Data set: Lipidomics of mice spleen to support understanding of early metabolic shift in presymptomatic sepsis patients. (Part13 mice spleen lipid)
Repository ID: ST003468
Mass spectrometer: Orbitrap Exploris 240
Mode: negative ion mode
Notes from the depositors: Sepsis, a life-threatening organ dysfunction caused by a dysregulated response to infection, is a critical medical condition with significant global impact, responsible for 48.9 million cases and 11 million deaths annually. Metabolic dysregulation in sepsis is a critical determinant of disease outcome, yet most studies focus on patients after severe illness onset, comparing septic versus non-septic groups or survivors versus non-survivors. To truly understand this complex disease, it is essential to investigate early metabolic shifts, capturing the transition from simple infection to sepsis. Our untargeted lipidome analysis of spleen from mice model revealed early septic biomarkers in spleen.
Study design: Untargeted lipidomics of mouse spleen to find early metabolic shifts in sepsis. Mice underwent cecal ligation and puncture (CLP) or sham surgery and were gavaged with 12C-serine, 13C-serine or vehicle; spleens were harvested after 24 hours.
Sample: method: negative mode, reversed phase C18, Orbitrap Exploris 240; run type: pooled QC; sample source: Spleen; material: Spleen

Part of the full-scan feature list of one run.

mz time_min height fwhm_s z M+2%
1423.261 6.32 5.4e5 5 - -
831.096 6.32 4.2e5 8 - -
803.102 6.33 2.0e6 7 - -
804.104 6.33 1.9e6 7 - -
1030.049 6.33 5.6e5 8 - -
655.068 6.33 5.5e5 6 1 -
768.188 6.33 5.5e5 8 - -
745.117 6.33 5.0e5 3 - -
775.067 6.33 5.0e5 7 - -
929.131 6.34 7.3e5 13 1 -
875.152 6.34 5.2e5 9 - -
1009.131 6.35 7.6e5 9 - -
942.022 6.35 6.1e5 10 1 -
894.548 6.36 4.8e5 6 - -
1021.019 6.36 3.4e5 9 - -
773.145 6.36 3.1e5 5 - -
954.049 6.37 1.2e6 9 1 -
944.020 6.37 8.4e5 8 1 52
853.134 6.37 8.2e5 9 1 94
713.146 6.37 6.2e5 6 1 47
881.154 6.37 5.1e5 7 1 -
956.148 6.37 4.2e5 6 1 70
1018.019 6.37 3.7e5 7 - -
933.125 6.38 1.7e6 10 1 63
962.075 6.38 9.5e5 14 1 49
879.126 6.38 8.2e5 14 - -
1010.128 6.38 7.1e5 8 1 53
1028.049 6.38 5.8e5 8 - -
1031.048 6.38 4.0e5 5 1 -
256.955 6.38 2.9e5 6 - -
967.173 6.39 8.7e5 8 1 75
878.128 6.39 7.8e5 15 - -
1007.148 6.39 7.3e5 8 1 -
880.155 6.39 3.7e5 6 - -
1102.068 6.39 2.9e5 5 1 -
1083.145 6.40 4.3e5 6 1 72
871.184 6.40 3.6e5 8 - -
1104.066 6.40 3.4e5 6 1 49
206.973 6.42 1.2e6 7 1 -
971.100 6.42 4.2e5 7 - -
952.178 6.42 3.3e5 7 1 -
952.051 6.43 1.3e6 9 1 -
769.149 6.43 6.9e5 4 1 -
932.147 6.43 4.1e5 5 - -
873.159 6.43 3.8e5 6 1 -
210.950 6.43 3.7e5 6 - -
979.134 6.43 3.5e5 6 - -
780.042 6.43 3.3e5 4 1 37
788.073 6.43 3.2e5 4 1 77
778.044 6.43 2.9e5 4 1 -
892.085 6.43 2.8e5 5 1 84
219.845 6.44 3.0e5 6 - -
754.178 6.47 3.3e5 3 - -
833.044 6.48 4.9e5 2 - -
750.164 6.49 7.6e5 10 - -
826.102 6.49 6.5e5 3 - -
842.147 6.49 5.9e5 2 - -
831.044 6.49 5.5e5 5 - -
311.169 6.49 3.7e5 12 - -
762.506 6.50 2.3e6 5 1 -
869.553 6.50 1.6e6 6 1 -
773.145 6.50 9.8e5 6 - -
876.576 6.50 4.9e5 5 - -
755.174 6.51 2.7e6 9 1 54
773.069 6.51 1.9e6 8 1 75
773.534 6.51 1.7e6 5 1 -
725.144 6.51 1.1e6 8 - -
878.077 6.51 1.1e6 8 1 -
611.131 6.52 2.9e6 6 - -
803.140 6.52 2.0e6 8 - -
613.130 6.52 1.2e6 7 - -
842.071 6.52 8.5e5 5 - -
841.072 6.52 8.4e5 6 - -
767.135 6.52 7.8e5 7 - -
325.184 6.52 6.0e5 3 - -
806.041 6.52 5.6e5 5 - -
751.158 6.53 2.3e6 8 1 56
203.074 6.53 1.7e6 6 - -
1421.264 6.53 1.3e6 8 1 -
461.115 6.53 8.9e5 12 - -
832.043 6.53 7.6e5 5 - -
657.139 6.53 6.8e5 8 - -
740.547 6.54 2.1e6 6 1 -
831.093 6.54 2.1e6 10 1 -
227.493 6.54 8.6e5 8 - -
870.045 6.54 8.5e5 8 - -
816.072 6.54 7.8e5 8 1 -
567.089 6.56 2.7e6 7 1 34
612.133 6.56 1.6e6 7 - -
524.080 6.56 1.3e6 6 - -
201.071 6.56 9.5e5 7 - -
771.146 6.56 7.4e5 12 - -
594.042 6.57 2.0e6 8 - -
595.039 6.57 1.6e6 6 - -
868.047 6.57 1.0e6 7 - -
749.168 6.58 1.8e6 10 - -
683.095 6.58 1.3e6 4 - -
1423.261 6.58 1.1e6 7 1 -
826.102 6.58 6.0e5 5 - -
881.212 6.60 5.1e5 15 - -
849.113 6.62 1.4e6 7 1 55
569.195 6.62 7.8e5 6 1 71
592.194 6.62 3.9e5 4 - -
590.198 6.62 3.4e5 3 - -
745.137 6.62 3.0e5 10 - -
550.182 6.63 2.0e6 5 1 -
544.193 6.63 3.7e5 6 - -
822.115 6.63 3.6e5 3 - -
560.213 6.63 3.0e5 5 - -
570.845 6.63 2.9e5 3 - -
556.218 6.64 2.2e6 5 1 75
600.225 6.64 1.4e6 5 1 56
242.944 6.64 6.8e5 34 - -
421.226 6.64 6.1e5 5 1 -
531.351 6.64 4.1e5 5 - -
229.920 6.64 3.8e5 6 - -
288.936 6.64 3.8e5 8 - -
339.200 6.64 3.5e5 6 - -
445.085 6.64 3.2e5 15 - -
999.128 6.64 3.1e5 5 1 -
514.276 6.64 3.0e5 3 - -
591.329 6.65 2.1e6 5 1 -
953.122 6.65 2.0e6 9 1 84
547.322 6.65 1.2e6 5 1 -
867.189 6.65 5.6e5 7 1 88
311.169 6.65 5.0e5 8 1 -
610.254 6.65 4.5e5 5 - -
493.242 6.65 3.4e5 31 - -
217.866 6.65 3.4e5 5 - -
372.901 6.65 3.3e5 6 - -
248.960 6.65 3.1e5 4 - -
221.025 6.66 1.1e6 7 - -
215.868 6.66 5.3e5 6 - -
590.334 6.66 5.2e5 5 - -
387.097 6.66 4.6e5 8 1 24
545.346 6.66 3.9e5 5 1 -
239.949 6.67 4.2e5 7 - -
241.056 6.67 4.2e5 10 - -
224.027 6.67 3.8e5 11 - -
225.897 6.67 3.2e5 7 - -
877.125 6.69 1.9e6 7 1 64
967.174 6.69 1.3e6 8 1 90
297.047 6.69 9.1e5 18 1 -
371.066 6.69 7.1e5 10 1 23
314.078 6.69 6.0e5 10 - -
981.225 6.69 4.0e5 4 1 94
315.075 6.69 3.6e5 10 - -
1018.205 6.69 2.9e5 5 - -
1019.201 6.70 3.6e5 7 1 72
1043.171 6.70 3.0e5 10 1 96
738.541 6.70 3.0e5 5 1 -
1095.219 6.71 8.9e5 5 1 85
1081.147 6.72 4.4e5 7 1 -
1070.114 6.72 4.2e5 8 1 87
1080.143 6.72 3.9e5 9 - -
815.553 6.73 1.3e6 8 1 15
877.524 6.73 7.8e5 8 1 -
883.539 6.73 3.8e5 7 1 -
799.137 6.74 9.4e5 13 - -
737.537 6.74 5.3e5 8 - -
945.510 6.74 4.0e5 8 1 -
880.152 6.75 3.5e5 5 1 78
933.127 6.76 2.2e6 9 1 59
853.136 6.76 5.6e5 6 1 84
909.550 6.77 7.1e5 6 1 20
1038.078 6.78 2.8e6 9 1 72
952.051 6.78 2.2e6 4 1 86
976.132 6.78 2.1e6 3 1 86
966.104 6.78 1.8e6 11 1 94
239.949 6.78 1.3e6 3 - -
205.988 6.78 1.3e6 4 - -
818.068 6.78 1.2e6 6 1 81
225.897 6.78 1.2e6 3 - -
1036.098 6.78 8.4e5 3 1 -
231.932 6.78 6.9e5 3 - -
831.093 6.78 6.4e5 3 - -
215.868 6.78 4.2e5 3 - -
902.112 6.78 4.0e5 3 1 56
944.020 6.78 3.7e5 6 1 60
942.026 6.78 3.0e5 6 1 -
217.865 6.78 2.9e5 3 - -
738.507 6.79 7.1e5 8 1 -
918.547 6.79 6.4e5 8 - -
947.178 6.80 1.7e6 25 1 -
875.146 6.80 6.4e5 14 - -
980.518 6.83 3.7e5 8 1 19
929.132 6.84 2.3e6 12 1 102
956.150 6.84 1.7e6 11 1 78
770.513 6.84 9.5e5 7 1 21
950.176 6.84 7.4e5 25 - -
801.129 6.84 7.2e5 20 1 -
876.146 6.84 5.6e5 18 - -
919.551 6.84 3.7e5 8 - -
983.050 6.85 4.3e5 8 1 87
961.071 6.85 3.4e5 24 - -
1028.050 6.87 2.6e6 11 1 102
1011.127 6.87 2.4e6 11 1 29
952.134 6.88 3.0e5 10 - -
1020.018 6.89 1.6e6 7 1 54
1018.021 6.89 1.2e6 9 1 -
